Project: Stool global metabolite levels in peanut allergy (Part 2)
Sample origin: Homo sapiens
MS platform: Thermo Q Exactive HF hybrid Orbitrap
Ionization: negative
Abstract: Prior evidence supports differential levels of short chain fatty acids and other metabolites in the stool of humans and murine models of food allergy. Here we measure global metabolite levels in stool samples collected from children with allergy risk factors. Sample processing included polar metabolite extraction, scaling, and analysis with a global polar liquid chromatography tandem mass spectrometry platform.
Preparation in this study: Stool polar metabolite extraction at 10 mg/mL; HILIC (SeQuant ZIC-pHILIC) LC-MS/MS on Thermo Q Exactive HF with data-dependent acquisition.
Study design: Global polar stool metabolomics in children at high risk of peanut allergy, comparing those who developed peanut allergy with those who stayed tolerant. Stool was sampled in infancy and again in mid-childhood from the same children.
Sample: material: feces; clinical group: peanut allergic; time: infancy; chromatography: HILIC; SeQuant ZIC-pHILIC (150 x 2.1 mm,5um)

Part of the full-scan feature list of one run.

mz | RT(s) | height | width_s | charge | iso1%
164.064 | 658 | 7.1e4 | 26 | - | -
118.073 | 658 | 6.5e4 | 19 | - | -
155.059 | 658 | 5.9e4 | 16 | - | -
151.040 | 658 | 5.4e4 | 9 | - | -
262.057 | 658 | 4.3e4 | 16 | - | -
93.045 | 658 | 4.2e4 | 10 | - | -
195.099 | 658 | 4.0e4 | 21 | - | -
131.034 | 660 | 2.4e5 | 22 | - | -
130.050 | 660 | 1.7e5 | 10 | - | -
347.144 | 660 | 1.2e5 | 17 | - | -
480.183 | 660 | 9.3e4 | 17 | 1 | 11
208.064 | 660 | 8.2e4 | 15 | - | -
128.071 | 660 | 5.3e4 | 18 | - | -
100.039 | 660 | 4.6e4 | 12 | - | -
325.161 | 662 | 2.5e5 | 17 | 1 | 15
184.058 | 662 | 2.3e5 | 19 | - | -
154.027 | 662 | 1.4e5 | 13 | - | -
528.193 | 662 | 1.3e5 | 19 | 1 | 30
352.147 | 662 | 1.3e5 | 13 | - | -
176.044 | 662 | 1.3e5 | 19 | - | -
341.109 | 662 | 1.1e5 | 26 | - | -
339.129 | 662 | 8.4e4 | 19 | - | -
307.067 | 662 | 5.6e4 | 16 | - | -
91.039 | 662 | 5.2e4 | 20 | - | -
129.055 | 662 | 4.9e4 | 8 | - | -
161.588 | 662 | 4.1e4 | 15 | - | -
115.059 | 662 | 3.9e4 | 38 | - | -
208.046 | 663 | 2.7e5 | 14 | - | -
488.198 | 663 | 2.5e5 | 20 | - | -
300.350 | 663 | 1.5e5 | 18 | - | -
117.055 | 663 | 1.2e5 | 26 | - | -
138.019 | 663 | 7.4e4 | 21 | - | -
691.278 | 663 | 5.2e4 | 13 | 1 | 20
374.129 | 663 | 4.2e4 | 10 | - | -
211.044 | 663 | 4.0e4 | 10 | - | -
173.045 | 664 | 2.7e5 | 17 | - | -
246.059 | 664 | 1.8e5 | 19 | - | -
99.044 | 664 | 7.8e4 | 14 | - | -
164.980 | 664 | 6.8e4 | 7 | - | -
89.008 | 664 | 6.0e4 | 17 | - | -
218.035 | 664 | 5.9e4 | 17 | - | -
326.158 | 664 | 4.2e4 | 14 | - | -
115.076 | 666 | 9.9e4 | 27 | - | -
326.117 | 666 | 8.9e4 | 34 | - | -
878.374 | 666 | 7.2e4 | 15 | - | -
234.169 | 666 | 5.6e4 | 17 | - | -
192.059 | 666 | 5.3e4 | 15 | - | -
76.969 | 666 | 5.1e4 | 27 | - | -
364.122 | 666 | 5.1e4 | 21 | - | -
126.055 | 666 | 4.6e4 | 20 | - | -
410.124 | 666 | 3.9e4 | 8 | - | -
161.082 | 667 | 2.8e5 | 10 | - | -
343.144 | 667 | 2.2e5 | 25 | - | -
93.034 | 667 | 1.5e5 | 33 | - | -
130.061 | 667 | 1.3e5 | 15 | - | -
130.050 | 667 | 1.1e5 | 5 | - | -
202.036 | 667 | 8.2e4 | 29 | - | -
154.097 | 667 | 7.7e4 | 21 | - | -
90.027 | 667 | 6.5e4 | 34 | - | -
489.202 | 667 | 6.3e4 | 14 | - | -
201.026 | 667 | 5.6e4 | 17 | - | -
280.086 | 667 | 5.3e4 | 12 | - | -
245.078 | 667 | 5.1e4 | 8 | - | -
438.684 | 667 | 4.8e4 | 14 | - | -
202.083 | 667 | 4.6e4 | 15 | - | -
350.126 | 667 | 4.6e4 | 15 | - | -
425.188 | 667 | 4.1e4 | 8 | - | -
162.040 | 668 | 2.3e5 | 7 | - | -
161.009 | 668 | 2.1e5 | 20 | - | -
545.220 | 668 | 2.0e5 | 25 | 1 | 31
374.167 | 668 | 1.3e5 | 12 | - | -
166.054 | 668 | 1.2e5 | 8 | - | -
328.125 | 668 | 1.2e5 | 18 | - | -
143.107 | 668 | 9.3e4 | 13 | - | -
164.064 | 668 | 7.5e4 | 18 | - | -
174.076 | 668 | 6.0e4 | 8 | - | -
250.075 | 668 | 5.2e4 | 16 | - | -
80.964 | 668 | 4.2e4 | 11 | - | -
131.045 | 668 | 3.9e4 | 10 | - | -
187.061 | 670 | 1.0e5 | 11 | - | -
164.981 | 670 | 6.9e4 | 7 | - | -
237.062 | 670 | 6.5e4 | 14 | - | -
351.141 | 670 | 6.5e4 | 8 | - | -
96.976 | 670 | 4.8e4 | 14 | - | -
211.082 | 671 | 2.7e5 | 14 | - | -
207.051 | 671 | 2.3e5 | 18 | - | -
163.024 | 671 | 2.2e5 | 13 | - | -
236.060 | 671 | 1.9e5 | 14 | - | -
131.071 | 671 | 1.8e5 | 13 | - | -
388.110 | 671 | 1.5e5 | 27 | 1 | 21
135.029 | 671 | 1.3e5 | 32 | - | -
98.024 | 671 | 1.1e5 | 17 | - | -
128.035 | 671 | 1.1e5 | 14 | - | -
218.126 | 671 | 9.1e4 | 11 | - | -
95.979 | 671 | 8.7e4 | 28 | - | -
92.047 | 671 | 8.5e4 | 13 | - | -
274.078 | 671 | 6.5e4 | 11 | - | -
189.076 | 671 | 5.6e4 | 10 | - | -
89.039 | 671 | 5.4e4 | 11 | - | -
259.057 | 671 | 4.5e4 | 14 | - | -
